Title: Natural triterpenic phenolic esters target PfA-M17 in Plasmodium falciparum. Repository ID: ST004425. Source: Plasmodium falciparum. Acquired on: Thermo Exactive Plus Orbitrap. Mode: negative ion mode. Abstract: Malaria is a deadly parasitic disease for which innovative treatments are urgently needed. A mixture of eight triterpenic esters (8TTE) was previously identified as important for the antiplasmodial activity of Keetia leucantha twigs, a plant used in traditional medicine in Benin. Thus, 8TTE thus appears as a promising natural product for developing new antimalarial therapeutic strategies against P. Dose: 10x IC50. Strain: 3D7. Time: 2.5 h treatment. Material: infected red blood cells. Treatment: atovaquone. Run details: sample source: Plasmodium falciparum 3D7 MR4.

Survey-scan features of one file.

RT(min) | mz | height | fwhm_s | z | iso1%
20.16 | 338.269 | 1.6e6 | 10 | 1 | 22
20.16 | 376.230 | 1.4e6 | 4 | - | -
20.16 | 465.295 | 1.3e6 | 12 | 1 | 24
20.16 | 346.237 | 1.2e6 | 4 | - | -
20.16 | 258.196 | 1.1e6 | 4 | - | -
20.16 | 448.305 | 1.1e6 | 4 | - | -
20.16 | 265.191 | 1.0e6 | 4 | - | -
20.16 | 331.227 | 8.7e5 | 3 | - | -
20.16 | 624.493 | 8.6e5 | 4 | - | -
20.16 | 410.290 | 7.0e5 | 6 | - | -
20.16 | 430.327 | 6.8e5 | 12 | - | -
20.16 | 255.207 | 6.6e5 | 11 | - | -
20.16 | 457.326 | 6.5e5 | 54 | - | -
20.16 | 541.420 | 6.1e5 | 4 | - | -
20.16 | 268.227 | 6.0e5 | 5 | - | -
20.16 | 329.279 | 4.6e5 | 25 | - | -
20.16 | 291.197 | 4.6e5 | 2 | - | -
20.16 | 584.425 | 4.5e5 | 3 | - | -
20.16 | 568.467 | 4.5e5 | 4 | - | -
20.16 | 499.373 | 4.4e5 | 4 | - | -
20.16 | 565.420 | 4.3e5 | 12 | - | -
20.16 | 274.201 | 4.3e5 | 6 | - | -
20.16 | 372.229 | 4.2e5 | 9 | - | -
20.16 | 626.509 | 4.0e5 | 3 | - | -
20.16 | 664.488 | 3.8e5 | 3 | - | -
20.16 | 452.319 | 3.7e5 | 11 | - | -
20.16 | 435.285 | 3.1e6 | 7 | 1 | 25
20.16 | 313.212 | 2.8e6 | 7 | 1 | 15
20.16 | 422.290 | 2.7e6 | 5 | 1 | 27
20.16 | 453.295 | 2.0e6 | 6 | 1 | 25
20.16 | 378.263 | 2.0e6 | 4 | 1 | 24
20.16 | 328.248 | 2.0e6 | 6 | 1 | 18
20.16 | 509.357 | 2.0e6 | 6 | 1 | 31
20.16 | 347.233 | 1.7e6 | 6 | 1 | 23
20.16 | 481.326 | 1.5e6 | 9 | 1 | 23
20.16 | 322.238 | 1.4e6 | 9 | - | -
20.16 | 391.272 | 1.1e6 | 6 | - | -
20.16 | 484.374 | 1.1e6 | 5 | - | -
20.16 | 654.540 | 1.1e6 | 3 | 1 | 36
20.16 | 391.259 | 8.4e5 | 26 | - | -
20.16 | 640.488 | 8.3e5 | 6 | 1 | 39
20.16 | 251.175 | 8.3e5 | 4 | - | -
20.16 | 311.269 | 8.2e5 | 4 | - | -
20.16 | 416.319 | 8.0e5 | 7 | - | -
20.16 | 433.343 | 7.5e5 | 4 | - | -
20.16 | 429.368 | 7.4e5 | 6 | - | -
20.16 | 349.189 | 7.4e5 | 6 | - | -
20.16 | 460.330 | 6.1e5 | 4 | - | -
20.16 | 447.285 | 5.8e5 | 7 | - | -
20.16 | 503.393 | 5.5e5 | 4 | - | -
20.16 | 497.394 | 5.4e5 | 13 | - | -
20.16 | 362.232 | 5.0e5 | 7 | - | -
20.16 | 424.305 | 4.9e5 | 10 | - | -
20.16 | 497.358 | 4.9e5 | 7 | - | -
20.16 | 388.243 | 4.8e5 | 8 | - | -
20.16 | 268.154 | 4.5e5 | 3 | - | -
20.16 | 550.420 | 4.5e5 | 3 | - | -
20.16 | 475.316 | 4.5e5 | 11 | - | -
20.16 | 457.282 | 4.2e5 | 8 | - | -
20.16 | 438.284 | 4.2e5 | 24 | - | -
20.16 | 286.237 | 4.0e5 | 18 | - | -
20.16 | 323.269 | 4.0e5 | 11 | - | -
20.16 | 382.270 | 4.0e5 | 3 | - | -
20.16 | 347.246 | 3.9e5 | 3 | - | -
20.16 | 440.300 | 3.7e5 | 12 | - | -
20.16 | 263.183 | 3.7e5 | 3 | - | -
20.17 | 405.274 | 1.7e6 | 24 | 1 | 26
20.17 | 350.280 | 9.2e5 | 7 | - | -
20.17 | 356.279 | 5.7e5 | 6 | - | -
20.17 | 306.183 | 5.5e5 | 4 | - | -
20.17 | 400.232 | 5.1e5 | 6 | - | -
20.17 | 706.535 | 4.8e5 | 4 | - | -
20.17 | 634.477 | 4.2e5 | 10 | - | -
20.18 | 424.353 | 5.3e5 | 6 | - | -
20.18 | 464.300 | 5.0e5 | 7 | - | -
20.18 | 349.285 | 4.0e5 | 20 | - | -
20.19 | 330.263 | 9.1e5 | 6 | - | -
20.19 | 596.425 | 4.8e5 | 7 | - | -
20.20 | 429.295 | 3.8e6 | 10 | 1 | 25
20.20 | 380.243 | 1.8e6 | 6 | 1 | 27
20.20 | 390.264 | 1.6e6 | 5 | 1 | 23
20.20 | 398.289 | 1.2e6 | 22 | - | -
20.20 | 482.358 | 6.7e5 | 6 | - | -
20.20 | 328.229 | 5.4e5 | 6 | - | -
20.20 | 368.290 | 4.9e5 | 4 | - | -
20.20 | 360.273 | 3.8e5 | 8 | - | -
20.21 | 465.368 | 3.6e6 | 5 | 1 | 26
20.21 | 408.274 | 3.2e6 | 5 | 1 | 26
20.21 | 346.201 | 2.7e6 | 6 | 1 | 22
20.21 | 401.300 | 2.4e6 | 7 | 1 | 26
20.21 | 412.269 | 2.3e6 | 7 | 1 | 23
20.21 | 405.251 | 2.1e6 | 8 | 1 | 17
20.21 | 537.425 | 1.6e6 | 7 | 1 | 34
20.21 | 455.311 | 1.4e6 | 24 | 1 | 26
20.21 | 277.227 | 9.8e5 | 5 | - | -
20.21 | 497.321 | 8.0e5 | 6 | - | -
20.21 | 459.367 | 6.2e5 | 10 | - | -
20.21 | 515.331 | 6.0e5 | 9 | - | -
20.21 | 447.321 | 5.6e5 | 7 | - | -
20.21 | 491.287 | 4.8e5 | 10 | - | -
